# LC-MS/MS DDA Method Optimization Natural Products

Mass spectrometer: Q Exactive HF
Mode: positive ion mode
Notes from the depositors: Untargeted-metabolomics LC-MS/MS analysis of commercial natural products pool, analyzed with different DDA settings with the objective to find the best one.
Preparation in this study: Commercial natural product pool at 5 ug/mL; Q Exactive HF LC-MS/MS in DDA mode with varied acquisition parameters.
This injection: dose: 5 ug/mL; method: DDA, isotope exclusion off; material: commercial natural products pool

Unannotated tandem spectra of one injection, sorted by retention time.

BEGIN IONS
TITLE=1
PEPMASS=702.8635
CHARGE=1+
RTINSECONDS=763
226.952 999
90.977 676
158.964 559
362.926 54
294.939 36
END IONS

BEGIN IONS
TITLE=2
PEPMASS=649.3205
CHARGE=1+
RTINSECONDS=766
649.317 999
529.374 190
158.963 36
142.938 34
90.978 33
209.027 25
66.025 24
END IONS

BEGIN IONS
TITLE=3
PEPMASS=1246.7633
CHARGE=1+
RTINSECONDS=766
226.952 999
158.964 338
430.913 318
362.927 290
90.977 205
498.904 82
294.939 65
566.887 51
217.749 47
217.773 42
159.998 26
303.319 24
226.913 23
1109.830 21
END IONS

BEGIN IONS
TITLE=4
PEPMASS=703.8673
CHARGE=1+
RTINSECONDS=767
159.998 999
226.951 249
90.977 236
295.973 200
158.964 170
227.954 104
159.967 32
91.980 26
224.228 22
END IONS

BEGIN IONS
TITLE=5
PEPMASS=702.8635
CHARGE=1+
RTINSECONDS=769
226.951 999
90.977 623
158.964 527
362.926 47
294.939 26
END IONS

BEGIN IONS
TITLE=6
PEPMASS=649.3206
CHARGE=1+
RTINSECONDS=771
649.322 999
529.370 210
303.311 32
303.351 32
142.939 23
239.087 23
646.354 17
358.064 14
END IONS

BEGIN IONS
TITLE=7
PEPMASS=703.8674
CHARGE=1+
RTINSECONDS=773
159.998 999
226.951 278
90.977 267
295.973 215
158.964 170
227.955 126
159.967 49
91.981 32
END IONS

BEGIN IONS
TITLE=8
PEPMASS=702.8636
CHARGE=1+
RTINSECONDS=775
226.951 999
90.977 639
158.964 582
362.927 41
294.939 23
END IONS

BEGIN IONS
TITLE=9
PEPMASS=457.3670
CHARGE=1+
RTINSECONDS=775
74.097 999
303.317 131
57.071 76
184.889 71
405.843 47
END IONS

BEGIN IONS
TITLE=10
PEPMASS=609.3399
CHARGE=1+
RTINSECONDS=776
283.264 999
135.003 788
282.280 714
120.515 435
110.277 388
88.504 358
146.620 357
353.619 337
END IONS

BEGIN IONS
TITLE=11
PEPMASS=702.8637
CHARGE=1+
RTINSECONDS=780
226.951 999
90.977 675
158.964 578
362.926 48
294.940 27
END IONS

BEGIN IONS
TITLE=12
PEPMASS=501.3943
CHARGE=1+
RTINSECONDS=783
74.097 999
159.998 496
216.779 310
90.977 269
161.001 195
158.964 107
161.017 69
57.070 68
303.313 67
375.093 62
292.712 60
END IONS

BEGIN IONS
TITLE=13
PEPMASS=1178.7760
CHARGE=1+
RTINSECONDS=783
226.951 999
158.964 360
430.913 294
362.926 259
90.977 253
498.900 70
294.938 60
467.204 36
303.314 36
566.885 34
159.999 23
END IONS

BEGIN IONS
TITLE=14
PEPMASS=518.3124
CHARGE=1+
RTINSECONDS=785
220.973 999
202.962 970
74.097 382
333.098 269
57.071 94
445.223 62
71.086 61
235.130 50
315.088 46
243.988 30
END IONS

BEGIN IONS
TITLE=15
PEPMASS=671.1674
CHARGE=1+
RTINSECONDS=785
467.205 999
355.079 299
198.965 260
311.090 156
242.955 116
62.982 60
216.950 53
51.910 38
END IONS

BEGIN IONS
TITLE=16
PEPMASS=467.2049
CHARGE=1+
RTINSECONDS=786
198.965 999
356.083 626
62.982 463
242.955 431
355.079 380
312.093 343
311.090 300
199.968 209
243.958 143
52.022 51
224.944 39
303.326 35
356.031 20
END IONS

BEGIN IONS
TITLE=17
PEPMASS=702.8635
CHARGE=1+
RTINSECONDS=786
226.951 999
90.977 671
158.964 603
362.926 60
467.205 45
294.939 26
END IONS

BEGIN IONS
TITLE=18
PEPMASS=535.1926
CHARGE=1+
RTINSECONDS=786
468.208 999
198.965 375
356.083 220
355.080 152
299.062 143
312.093 140
62.982 133
242.954 121
311.091 104
199.967 71
467.204 50
167.055 49
52.022 35
243.959 35
224.251 29
91.058 28
74.097 28
239.095 26
END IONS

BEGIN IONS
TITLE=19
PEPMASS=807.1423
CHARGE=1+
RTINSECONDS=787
467.205 999
355.080 190
198.965 166
311.091 110
242.955 96
216.818 41
62.982 21
END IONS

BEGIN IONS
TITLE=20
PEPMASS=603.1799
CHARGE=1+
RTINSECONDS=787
468.208 999
159.998 584
198.965 468
467.206 249
356.083 232
355.080 228
242.955 200
62.982 156
312.092 135
311.089 120
199.968 56
243.958 49
52.022 41
74.097 40
107.086 26
303.322 25
95.086 24
END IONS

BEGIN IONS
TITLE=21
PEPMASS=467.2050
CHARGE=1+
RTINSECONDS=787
467.205 999
198.965 823
355.080 707
311.090 445
242.955 373
62.982 293
51.910 38
224.944 25
END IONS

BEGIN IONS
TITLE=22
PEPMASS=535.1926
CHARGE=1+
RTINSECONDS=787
467.205 999
198.965 402
355.080 366
311.090 206
242.955 171
62.982 103
51.910 40
END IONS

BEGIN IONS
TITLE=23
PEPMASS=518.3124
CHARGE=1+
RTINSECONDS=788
220.973 999
202.962 883
74.097 327
221.975 208
203.966 160
333.099 144
334.102 132
57.071 97
303.330 74
75.101 68
446.228 58
299.063 48
64.016 44
156.058 39
71.086 38
362.173 36
END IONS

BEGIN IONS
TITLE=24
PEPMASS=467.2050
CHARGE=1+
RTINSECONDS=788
357.078 999
200.960 875
62.982 658
313.088 610
244.951 381
198.965 380
129.988 200
303.328 172
242.954 163
356.084 154
199.968 149
312.092 133
90.977 105
311.089 103
243.958 69
197.976 54
355.079 50
71.081 43
END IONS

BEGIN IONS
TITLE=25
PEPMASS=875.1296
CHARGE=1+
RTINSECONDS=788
467.205 999
355.080 184
198.965 127
311.090 78
242.954 56
224.259 21
END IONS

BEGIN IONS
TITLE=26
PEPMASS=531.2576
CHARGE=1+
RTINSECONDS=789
531.257 999
411.308 121
142.939 102
90.977 54
451.299 41
59.027 40
158.964 22
427.301 17
497.254 14
239.087 12
303.322 11
407.276 11
190.970 11
59.041 9
363.246 8
265.102 8
107.008 7
151.035 7
END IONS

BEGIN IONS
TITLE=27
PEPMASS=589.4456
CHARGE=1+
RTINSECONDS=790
74.097 999
385.177 115
57.071 104
224.272 97
537.815 55
362.380 51
69.914 50
322.945 48
293.845 47
END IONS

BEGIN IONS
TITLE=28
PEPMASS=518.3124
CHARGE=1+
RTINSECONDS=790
220.973 999
202.962 905
74.097 450
333.098 246
57.070 81
445.226 74
315.086 46
158.874 40
355.403 38
95.035 34
END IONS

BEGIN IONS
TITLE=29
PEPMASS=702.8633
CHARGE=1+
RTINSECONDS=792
226.951 999
90.977 709
158.964 626
362.926 63
294.940 31
END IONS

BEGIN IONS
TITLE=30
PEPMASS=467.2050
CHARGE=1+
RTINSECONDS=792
467.205 999
198.965 884
355.080 701
311.090 477
242.955 351
62.982 306
303.334 60
51.911 41
224.942 26
162.806 25
367.117 25
74.097 25
132.986 24
83.085 24
207.986 23
126.944 22
246.954 22
END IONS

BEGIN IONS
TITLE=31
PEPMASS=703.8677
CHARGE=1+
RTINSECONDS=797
159.998 999
226.951 297
90.977 293
158.964 228
295.973 223
227.955 106
159.967 46
END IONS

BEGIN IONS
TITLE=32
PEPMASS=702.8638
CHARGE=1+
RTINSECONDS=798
226.952 999
90.977 663
158.964 613
362.925 49
294.939 24
END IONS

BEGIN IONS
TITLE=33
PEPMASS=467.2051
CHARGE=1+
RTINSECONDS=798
467.204 999
198.965 771
355.080 674
311.089 389
242.954 271
62.982 263
218.993 206
215.929 61
END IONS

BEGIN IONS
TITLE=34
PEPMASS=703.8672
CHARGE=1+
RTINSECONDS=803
159.998 999
226.952 326
90.977 303
158.964 243
295.973 223
227.955 126
159.967 53
91.981 35
END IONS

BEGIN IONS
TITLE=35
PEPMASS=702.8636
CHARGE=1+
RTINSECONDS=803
226.952 999
90.977 744
158.964 667
362.926 50
294.939 35
END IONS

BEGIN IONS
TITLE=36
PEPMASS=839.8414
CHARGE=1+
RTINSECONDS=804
159.998 999
226.951 486
295.973 353
90.977 289
158.964 274
227.955 118
362.925 46
159.968 44
295.940 33
104.940 27
476.732 25
363.926 24
237.187 23
224.252 22
END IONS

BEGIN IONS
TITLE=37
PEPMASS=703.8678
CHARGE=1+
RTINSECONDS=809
159.998 999
226.951 325
90.977 284
158.964 224
295.973 214
227.955 113
159.968 69
91.980 37
226.976 25
224.259 23
END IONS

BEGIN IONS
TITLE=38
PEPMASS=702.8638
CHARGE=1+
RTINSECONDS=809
226.952 999
90.977 697
158.964 596
362.926 56
294.940 30
END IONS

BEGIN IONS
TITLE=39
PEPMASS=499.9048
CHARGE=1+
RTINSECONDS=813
159.998 999
90.977 188
158.964 101
226.952 57
159.968 51
91.981 36
295.973 33
227.956 30
END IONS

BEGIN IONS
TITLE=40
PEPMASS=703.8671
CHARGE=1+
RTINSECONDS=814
159.998 999
226.952 351
90.977 320
158.964 253
295.973 247
227.955 114
159.967 55
303.308 33
303.343 24
91.980 24
226.927 23
END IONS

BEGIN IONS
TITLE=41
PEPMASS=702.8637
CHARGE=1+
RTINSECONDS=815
226.951 999
90.977 690
158.964 612
362.925 48
294.938 22
END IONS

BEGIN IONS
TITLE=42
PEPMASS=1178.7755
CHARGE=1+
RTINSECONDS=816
226.952 999
158.964 352
430.914 299
362.926 298
90.977 225
498.904 69
294.937 50
566.888 42
217.760 24
END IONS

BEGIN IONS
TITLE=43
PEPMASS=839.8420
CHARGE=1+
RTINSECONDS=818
159.998 999
226.951 509
295.973 358
158.964 327
90.977 309
227.955 137
159.967 74
362.926 59
363.929 49
430.911 30
294.940 28
449.066 27
512.678 23
805.187 22
224.263 22
196.944 21
431.941 21
END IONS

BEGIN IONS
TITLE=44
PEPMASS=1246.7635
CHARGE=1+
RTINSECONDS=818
226.952 999
362.926 329
430.914 328
158.964 308
90.977 206
498.902 87
566.890 55
294.939 47
303.330 29
159.998 23
702.862 22
634.879 21
END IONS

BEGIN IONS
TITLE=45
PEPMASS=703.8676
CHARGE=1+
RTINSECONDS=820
159.998 999
226.951 313
90.977 290
158.964 252
295.973 201
227.955 154
159.967 38
303.321 35
91.980 31
237.815 22
362.925 20
END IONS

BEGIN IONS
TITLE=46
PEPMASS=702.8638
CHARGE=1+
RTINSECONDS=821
226.952 999
90.977 691
158.964 589
362.927 48
294.939 25
END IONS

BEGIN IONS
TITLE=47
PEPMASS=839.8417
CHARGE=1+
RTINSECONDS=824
159.998 999
226.952 609
295.973 373
90.977 310
158.964 277
227.954 126
303.324 85
362.925 83
363.928 39
159.967 33
74.097 33
294.938 32
295.940 28
430.916 26
127.090 26
215.195 22
331.355 22
END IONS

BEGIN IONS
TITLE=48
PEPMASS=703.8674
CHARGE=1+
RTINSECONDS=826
159.998 999
226.952 350
90.977 332
158.964 242
295.973 219
227.955 123
159.967 67
303.323 46
363.927 22
END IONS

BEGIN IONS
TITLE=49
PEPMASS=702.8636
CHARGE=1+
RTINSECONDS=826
226.952 999
90.977 744
158.964 613
362.926 50
294.939 26
END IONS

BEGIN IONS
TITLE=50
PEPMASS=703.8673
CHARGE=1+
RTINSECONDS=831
159.998 999
226.952 315
90.977 296
295.973 269
158.964 226
227.954 119
159.967 46
END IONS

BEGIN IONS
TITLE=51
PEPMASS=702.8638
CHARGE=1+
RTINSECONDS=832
226.951 999
90.977 706
158.964 619
362.927 55
294.938 34
END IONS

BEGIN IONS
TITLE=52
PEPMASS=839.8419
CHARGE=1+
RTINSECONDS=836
159.998 999
226.951 605
90.977 383
158.964 337
295.973 333
227.955 162
362.926 70
159.968 68
363.928 58
295.940 37
605.034 26
224.269 26
294.942 26
91.981 24
121.912 22
END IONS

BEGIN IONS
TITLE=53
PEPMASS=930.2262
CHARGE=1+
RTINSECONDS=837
930.226 999
90.977 129
226.952 118
317.902 89
158.964 88
249.916 72
303.315 52
289.908 26
216.924 24
453.878 20
386.017 18
474.209 18
269.779 18
END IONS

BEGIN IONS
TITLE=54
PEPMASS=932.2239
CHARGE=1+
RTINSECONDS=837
932.223 999
90.977 583
226.951 392
158.964 298
216.922 82
910.764 68
218.920 67
169.069 59
349.241 57
538.890 56
95.981 52
END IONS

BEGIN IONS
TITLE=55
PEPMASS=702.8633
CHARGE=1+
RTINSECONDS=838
226.951 999
90.977 551
158.964 454
303.327 118
80.948 60
362.927 48
226.926 48
668.857 31
449.878 29
51.966 25
END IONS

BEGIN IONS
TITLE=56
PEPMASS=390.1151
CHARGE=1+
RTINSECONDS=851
283.030 999
285.046 576
219.878 107
267.000 72
69.059 56
227.900 52
END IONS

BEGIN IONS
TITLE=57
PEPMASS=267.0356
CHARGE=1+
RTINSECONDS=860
73.047 999
91.058 808
69.071 497
231.000 421
57.071 345
95.086 340
221.884 335
81.070 329
75.044 312
254.982 307
121.101 306
109.101 300
55.054 284
67.055 283
END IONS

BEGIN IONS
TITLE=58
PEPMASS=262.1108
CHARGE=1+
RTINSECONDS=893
239.095 999
91.058 489
73.047 450
221.085 98
162.797 40
160.206 39
131.003 39
60.894 36
END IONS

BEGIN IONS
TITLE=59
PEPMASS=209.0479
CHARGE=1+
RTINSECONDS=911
182.074 999
111.067 747
126.086 580
125.083 564
112.070 459
END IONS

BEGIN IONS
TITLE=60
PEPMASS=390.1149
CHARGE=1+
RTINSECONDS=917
283.030 999
285.046 540
269.016 90
266.999 57
301.042 47
70.011 44
82.010 38
END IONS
